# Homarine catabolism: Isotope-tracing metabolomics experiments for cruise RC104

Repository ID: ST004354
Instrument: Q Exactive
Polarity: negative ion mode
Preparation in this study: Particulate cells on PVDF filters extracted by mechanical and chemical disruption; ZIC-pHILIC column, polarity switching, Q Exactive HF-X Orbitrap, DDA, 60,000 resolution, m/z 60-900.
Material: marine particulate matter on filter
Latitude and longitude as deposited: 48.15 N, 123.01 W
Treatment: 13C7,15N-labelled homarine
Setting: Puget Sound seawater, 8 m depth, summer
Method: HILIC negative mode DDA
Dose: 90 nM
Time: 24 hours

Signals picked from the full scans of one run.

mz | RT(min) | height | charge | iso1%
162.0776 | 16.13 | 1.4e4 | - | -
138.9404 | 16.15 | 1.7e4 | - | -
92.9661 | 16.15 | 1.6e4 | - | -
98.9655 | 16.17 | 8.1e4 | - | -
76.9867 | 16.17 | 1.8e4 | - | -
284.2675 | 16.17 | 1.7e4 | - | -
61.0008 | 16.19 | 1.1e5 | - | -
166.0534 | 16.19 | 5.5e4 | - | -
212.1325 | 16.19 | 3.1e4 | - | -
61.9980 | 16.19 | 2.6e4 | - | -
94.0034 | 16.19 | 1.4e4 | - | -
161.0460 | 16.21 | 3.1e4 | - | -
200.0934 | 16.21 | 1.7e4 | - | -
95.9748 | 16.21 | 1.6e4 | - | -
191.0931 | 16.21 | 1.4e4 | - | -
410.8251 | 16.21 | 1.2e4 | - | -
141.0003 | 16.23 | 6.7e4 | - | -
61.0168 | 16.28 | 2.7e4 | - | -
211.7864 | 16.28 | 1.2e4 | - | -
212.8737 | 16.30 | 5.0e4 | - | -
211.2796 | 16.30 | 4.7e4 | - | -
241.8948 | 16.30 | 2.4e4 | - | -
212.1242 | 16.30 | 1.5e4 | - | -
330.8587 | 16.30 | 1.3e4 | - | -
222.9295 | 16.32 | 2.7e4 | - | -
61.0031 | 16.32 | 1.6e4 | - | -
139.9744 | 16.32 | 1.3e4 | - | -
131.0352 | 16.34 | 8.0e4 | - | -
212.0260 | 16.34 | 1.9e4 | 3 | 63
69.0081 | 16.34 | 1.6e4 | - | -
193.0726 | 16.34 | 1.2e4 | - | -
61.0028 | 16.34 | 1.2e4 | - | -
116.0341 | 16.34 | 1.2e4 | - | -
61.0361 | 16.37 | 3.1e4 | - | -
140.9645 | 16.38 | 7.2e4 | - | -
235.9042 | 16.38 | 3.2e4 | - | -
121.0283 | 16.38 | 2.6e4 | - | -
412.8491 | 16.38 | 1.2e4 | - | -
356.8377 | 16.38 | 1.2e4 | - | -
212.0172 | 16.40 | 3.8e4 | - | -
346.8770 | 16.40 | 2.4e4 | - | -
304.8607 | 16.45 | 1.7e4 | - | -
148.1121 | 16.47 | 4.7e4 | - | -
120.9711 | 16.47 | 4.6e4 | - | -
214.9332 | 16.47 | 3.8e4 | - | -
61.0169 | 16.47 | 2.4e4 | - | -
172.9162 | 16.49 | 3.6e4 | - | -
61.9980 | 16.49 | 3.0e4 | - | -
255.9006 | 16.49 | 2.6e4 | - | -
61.0008 | 16.52 | 9.4e4 | - | -
212.0184 | 16.52 | 3.4e4 | - | -
274.8810 | 16.52 | 1.8e4 | - | -
221.1540 | 16.52 | 1.5e4 | - | -
284.2674 | 16.52 | 1.4e4 | - | -
131.0352 | 16.54 | 8.3e4 | - | -
132.9832 | 16.54 | 1.9e4 | - | -
225.0887 | 16.54 | 1.9e4 | - | -
205.0726 | 16.54 | 1.6e4 | - | -
135.0189 | 16.54 | 1.5e4 | - | -
200.0934 | 16.54 | 1.4e4 | - | -
228.0884 | 16.54 | 1.3e4 | - | -
135.0665 | 16.56 | 1.7e4 | - | -
160.9351 | 16.56 | 1.6e4 | - | -
261.8913 | 16.56 | 1.6e4 | - | -
181.9581 | 16.56 | 1.5e4 | - | -
126.0297 | 16.56 | 1.3e4 | - | -
121.0282 | 16.59 | 3.3e4 | - | -
355.8477 | 16.59 | 1.5e4 | - | -
125.8985 | 16.59 | 1.4e4 | - | -
280.8977 | 16.59 | 1.3e4 | - | -
424.8007 | 16.59 | 1.2e4 | - | -
148.9609 | 16.61 | 1.0e5 | - | -
141.0003 | 16.61 | 7.1e4 | - | -
61.1153 | 16.61 | 2.6e4 | - | -
131.0814 | 16.61 | 1.7e4 | - | -
211.9170 | 16.61 | 1.6e4 | - | -
192.9189 | 16.61 | 1.4e4 | - | -
115.0038 | 16.61 | 1.2e4 | - | -
140.9645 | 16.62 | 7.8e4 | - | -
96.9761 | 16.62 | 3.8e4 | - | -
142.0400 | 16.62 | 1.6e4 | - | -
209.0087 | 16.64 | 7.9e4 | 1 | 13
327.8630 | 16.64 | 2.5e4 | - | -
260.8792 | 16.64 | 1.4e4 | - | -
157.0106 | 16.66 | 1.7e4 | - | -
141.0659 | 16.66 | 1.4e4 | - | -
165.0184 | 16.68 | 3.7e4 | - | -
138.0298 | 16.68 | 2.4e4 | - | -
162.0663 | 16.71 | 5.2e4 | - | -
61.0154 | 16.71 | 2.0e4 | - | -
174.0664 | 16.71 | 1.8e4 | - | -
210.0779 | 16.71 | 1.8e4 | - | -
158.0714 | 16.71 | 1.6e4 | - | -
107.0367 | 16.71 | 1.6e4 | - | -
67.0288 | 16.71 | 1.5e4 | - | -
172.9760 | 16.71 | 1.5e4 | - | -
121.0283 | 16.73 | 4.2e4 | - | -
61.9980 | 16.73 | 2.4e4 | - | -
150.9585 | 16.73 | 1.8e4 | - | -
212.0255 | 16.73 | 1.7e4 | - | -
